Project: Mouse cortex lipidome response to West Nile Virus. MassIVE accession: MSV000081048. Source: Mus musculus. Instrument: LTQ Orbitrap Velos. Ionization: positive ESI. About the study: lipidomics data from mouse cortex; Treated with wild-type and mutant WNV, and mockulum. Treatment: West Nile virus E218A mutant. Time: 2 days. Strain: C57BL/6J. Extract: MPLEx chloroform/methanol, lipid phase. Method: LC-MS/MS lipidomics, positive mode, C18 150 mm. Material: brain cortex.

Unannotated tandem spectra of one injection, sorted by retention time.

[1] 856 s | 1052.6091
<masses>227.1916 233.1693 365.1901 379.2734 407.3477 466.5112 496.4505 545.5606 549.2397 551.2626 583.4529 585.2394 639.7058 815.2791 901.8162 930.6504 944.2461 952.9813 992.5171 994.5731 997.6548 1009.4519 1014.7477 1016.8337 1035.6841 1037.0946</masses>
<heights>283 321 180 159 183 564 393 67 114 150 207 243 220 210 158 361 93 276 177 266 297 370 999 164 172 967</heights>

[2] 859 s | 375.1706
<masses>263.0464 319.1089 375.1714</masses>
<heights>493 999 550</heights>

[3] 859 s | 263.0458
<masses>93.0236 94.9974 109.1393 121.0421 123.0924 141.1289 151.1682 161.1163 164.0903 165.2166 166.0265 167.1085 175.1686 201.1135 203.1293 206.1063 219.0258 244.1884 245.1926</masses>
<heights>28 46 71 14 44 50 170 27 19 57 13 80 226 28 99 15 17 30 999</heights>

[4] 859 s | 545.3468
<masses>124.9680 184.0828 185.0701 186.0766 260.1082 459.3339 487.3918 526.3598 528.3820 529.5071</masses>
<heights>20 880 322 227 22 15 18 105 999 31</heights>

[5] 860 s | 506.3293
<masses>109.1155 120.9651 156.8570 262.0216 276.9734 375.1836 376.1755 377.1780 386.2798 390.1476 408.2603 432.2365 433.2410 447.9813 488.3920 489.3030</masses>
<heights>37 72 39 38 35 52 397 680 78 36 110 350 999 37 37 759</heights>

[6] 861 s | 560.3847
<masses>140.8924 147.1156 209.0565 234.0604 239.2751 273.0045 288.0384 297.2520 316.2724 325.1420 334.0121 353.2377 388.3496 389.1819 399.3327 419.3865 431.2781 456.2680 468.9721 487.2636 492.8758 497.3978 500.2872 514.5333 515.4895 516.2512 525.4969 541.5294 542.2158 543.3097 551.2805</masses>
<heights>19 11 15 20 10 33 12 52 12 22 16 14 32 12 24 110 144 33 12 999 61 38 27 37 78 28 20 59 46 134 40</heights>

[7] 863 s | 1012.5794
<masses>225.2845 299.2758 359.7078 397.4492 404.3242 445.2903 651.4017 715.9879 808.1937 826.5718 873.5265 897.8580 950.7430 951.4395 952.4403 953.6060 955.7068 956.5011 957.3881 969.6490 994.5333 995.5712</masses>
<heights>98 102 50 91 93 342 224 170 586 194 262 151 121 416 206 260 776 999 214 720 210 700</heights>

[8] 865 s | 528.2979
<masses>124.9220 126.8509 180.9768 270.2678 358.1118 369.0331 374.1090 385.1940 386.2328 387.2980 470.4535 471.3314 510.4234 511.3738</masses>
<heights>77 24 54 81 39 34 69 39 106 999 33 68 97 83</heights>

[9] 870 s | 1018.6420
<masses>391.2155 531.4084 532.3870 584.2543 609.6462 642.2452 646.6211 681.7586 739.3276 850.8926 851.6453 984.4819 992.5259 997.6267 1000.5756 1001.5380</masses>
<heights>441 999 993 209 114 182 191 277 119 430 41 315 193 369 790 337</heights>

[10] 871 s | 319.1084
<masses>263.0465 264.0499 302.2475 303.2509</masses>
<heights>322 999 143 31</heights>

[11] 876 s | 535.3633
<masses>117.0918 228.8549 238.2192 321.1145 375.1753 376.1740 377.1774 377.3792 377.4043 378.1798 379.2157 388.2923 416.9916 432.2365 433.2404 434.2428 435.1979 470.9225 489.3003 490.3056 497.5506 535.3672</masses>
<heights>22 24 32 46 60 335 887 20 20 894 26 22 25 85 599 999 21 27 91 470 22 73</heights>

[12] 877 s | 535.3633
<masses>133.0864 297.3182 341.1011 375.2154 424.8481 432.1461 433.3084 434.1951 475.1604 477.0050 489.1083 490.3744 491.2594 517.2130 518.4463 529.0187 533.1531</masses>
<heights>22 43 21 22 51 36 80 104 28 18 79 999 104 123 81 100 20</heights>

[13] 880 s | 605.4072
<masses>135.0557 149.0889 153.1179 165.0440 247.1975 265.1646 267.2436 321.1952 323.2214 334.2530 338.2490 341.2357 353.1239 366.3599 367.2893 375.0342 449.0198 457.1555 475.0265 491.0323 493.0706 513.0226 531.4788 542.0146 544.0591 545.1396 546.3961 547.3084 548.2348 549.3601 560.3522 569.5257 570.5063 586.4017 587.4828 588.5162</masses>
<heights>21 44 30 26 51 396 124 65 24 29 25 24 22 34 23 32 33 18 24 28 24 94 97 21 56 32 141 999 36 81 160 32 50 35 209 27</heights>

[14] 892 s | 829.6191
<masses>184.0944 287.0840 483.4670 503.2830 523.4061 532.1326 534.6948 551.6546 560.2865 569.2942 570.2028 618.6248 619.6218 644.5391 657.4404 676.4034 695.6748 697.3335 698.5317 731.7188 737.7054 743.3771 750.6301 751.5942 770.4210 782.5123 783.3041 786.1105 795.5522 810.4359 811.6597</masses>
<heights>180 322 66 101 55 204 75 64 197 42 55 43 158 94 73 71 112 69 76 45 50 39 59 53 528 85 89 56 135 165 999</heights>

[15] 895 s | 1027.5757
<masses>330.3696 361.2705 385.2375 502.2626 503.2182 508.4211 525.6637 526.3308 905.5674 966.5671</masses>
<heights>12 162 460 383 10 17 75 999 12 27</heights>

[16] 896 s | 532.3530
<masses>319.1088 375.1715 431.2342 487.2966 532.3544</masses>
<heights>36 999 813 294 61</heights>

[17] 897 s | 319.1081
<masses>236.1199 263.0464 302.1667 319.1092</masses>
<heights>10 999 14 344</heights>

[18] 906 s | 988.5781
<masses>215.0500 321.1127 397.0785 407.4453 447.1940 476.2757 502.2577 507.5135 514.4772 522.3275 525.5083 543.2981 567.5215 585.3210 605.0278 619.5623 628.1255 646.3013 674.3705 694.4369 724.1290 727.4470 781.0634 803.6312 849.6057 858.5117 873.6837 880.2590 902.3889 929.5295 930.5262 940.6746 956.5359 969.6588 970.6393</masses>
<heights>159 387 225 576 730 155 957 833 178 363 357 277 920 249 259 999 314 559 841 677 660 134 422 227 834 151 880 140 184 583 463 246 803 569 848</heights>

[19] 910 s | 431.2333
<masses>98.9842 263.0463 319.1092 375.1714</masses>
<heights>31 109 580 999</heights>

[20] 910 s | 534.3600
<masses>166.8595 195.9317 199.8581 224.9362 230.0122 293.2282 320.1152 321.1129 361.4132 375.1706 376.1745 377.1777 432.2370 433.2407 455.9040 480.4818 488.3026 489.3027 534.3633</masses>
<heights>15 14 17 14 14 15 39 24 14 131 815 925 477 999 14 18 38 451 80</heights>

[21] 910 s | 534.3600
<masses>377.2111 432.2384 433.2317 487.5012 488.3578 489.3157</masses>
<heights>10 85 195 10 170 999</heights>

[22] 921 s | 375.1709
<masses>263.0465 319.1091 375.1716</masses>
<heights>483 999 532</heights>

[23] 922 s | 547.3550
<masses>168.0490 184.1385 184.8311 186.0854 207.9778 233.2495 335.1004 385.1795 407.3303 425.3620 426.2913 442.3548 460.1508 473.2391 484.3414 485.3520 486.2838 487.2778 488.2635 488.8844 489.5602 491.4327 502.3317 504.1999 505.2500 506.1072 511.5677 514.4025 527.3072 529.3138 530.3837 538.7078</masses>
<heights>46 40 21 22 19 10 20 10 11 18 26 13 13 41 31 87 385 835 57 13 28 11 35 16 532 30 26 13 23 780 999 25</heights>

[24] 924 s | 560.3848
<masses>139.0421 296.2790 318.1862 333.3131 359.7632 361.4369 375.1998 381.1644 388.3607 421.2245 431.4384 435.2597 438.1258 451.3761 487.3576 488.3111 497.4647 499.2046 500.4109 502.3128 503.3571 505.1459 506.2533 507.4376 513.9238 515.5338 516.2429 517.4268 525.9329 542.3443 543.4095</masses>
<heights>23 11 11 10 11 19 11 16 40 12 20 11 14 29 320 22 315 202 27 999 25 13 10 13 15 68 15 36 22 70 160</heights>

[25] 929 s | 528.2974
<masses>125.0030 160.0418 182.0749 201.1135 223.1602 229.2418 242.9770 276.2054 283.3553 290.2656 294.1454 304.2060 313.1421 319.2625 369.2317 382.3513 384.2865 387.3058 388.3472 389.7808 446.1900 467.1846 470.1046 473.3737 482.4355 485.4285 499.3056 508.3591 509.3985 510.3366 510.9497 519.8078</masses>
<heights>21 31 25 25 15 16 42 27 11 37 28 18 47 51 11 20 17 213 44 34 12 53 26 49 41 14 17 35 43 999 18 52</heights>

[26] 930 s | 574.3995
<masses>291.2366 292.2166 297.2193 335.2295 388.2763 389.2827 402.3141 403.1606 427.2217 433.4004 469.2393 487.3024 511.3971 528.7220 529.4565 555.6290 556.2924 557.2168</masses>
<heights>16 13 15 24 21 999 11 45 12 10 76 20 16 14 298 20 354 13</heights>

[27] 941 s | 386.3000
<masses>93.0216 110.1051 118.1262 145.1260 146.0877 159.1719 171.1809 177.1751 181.1986 185.0320 201.0783 205.9573 213.0494 214.2119 219.1026 223.1855 224.1842 227.0607 230.1046 231.2014 257.2031 285.1217 290.3607 293.2725 296.3293 298.3427 308.1609 317.9797 327.3724 329.3557 341.2379 357.4068 368.2598 369.2495</masses>
<heights>59 99 77 118 223 202 252 155 183 54 132 150 79 106 62 411 276 211 143 207 115 101 315 59 210 305 291 62 98 73 715 136 999 247</heights>

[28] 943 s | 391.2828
<masses>113.0842 126.9553 148.9279 166.9860 177.1794 195.1317 208.9593 226.9295 232.1499 234.2521 235.1161 258.8502 261.0817 263.2069 266.3040 269.1860 271.1143 276.3399 279.1508 283.0255 285.1587 305.1670 307.3670 310.0945 321.2564 326.1814 330.1910 331.1960 335.1789 345.2921 349.1797 353.2635 356.3524 359.2049 373.2648 374.4366</masses>
<heights>396 19 965 285 49 37 26 39 45 36 35 91 189 56 63 30 22 69 999 27 20 28 22 27 107 19 67 69 457 60 70 22 62 31 424 88</heights>

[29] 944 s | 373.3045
<masses>93.0650 123.1352 145.0930 148.1793 170.2206 172.0518 173.0459 183.1329 187.0551 188.1301 217.0520 220.0089 222.1859 225.1241 227.1206 244.2927 245.1501 247.0143 256.1483 257.1473 260.1919 263.0105 269.1008 285.1421 289.0454 300.8830 303.2737 308.3858 312.1448 313.1851 315.0717 328.7723 335.7046 337.3620 355.2542 357.1067</masses>
<heights>88 68 125 53 46 83 65 129 400 52 73 86 113 99 207 311 108 102 48 107 87 145 97 76 122 57 140 170 127 280 113 353 186 173 999 478</heights>

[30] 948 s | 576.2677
<masses>163.9076 390.3013 391.3670 404.2992 413.2937 435.2651 436.3339 453.3391 487.2393 513.4085 529.3264 530.3666 531.3752 533.2131 534.2361 557.5551 558.3544 559.3168</masses>
<heights>39 16 34 20 11 130 11 44 23 27 40 247 85 999 59 27 65 45</heights>
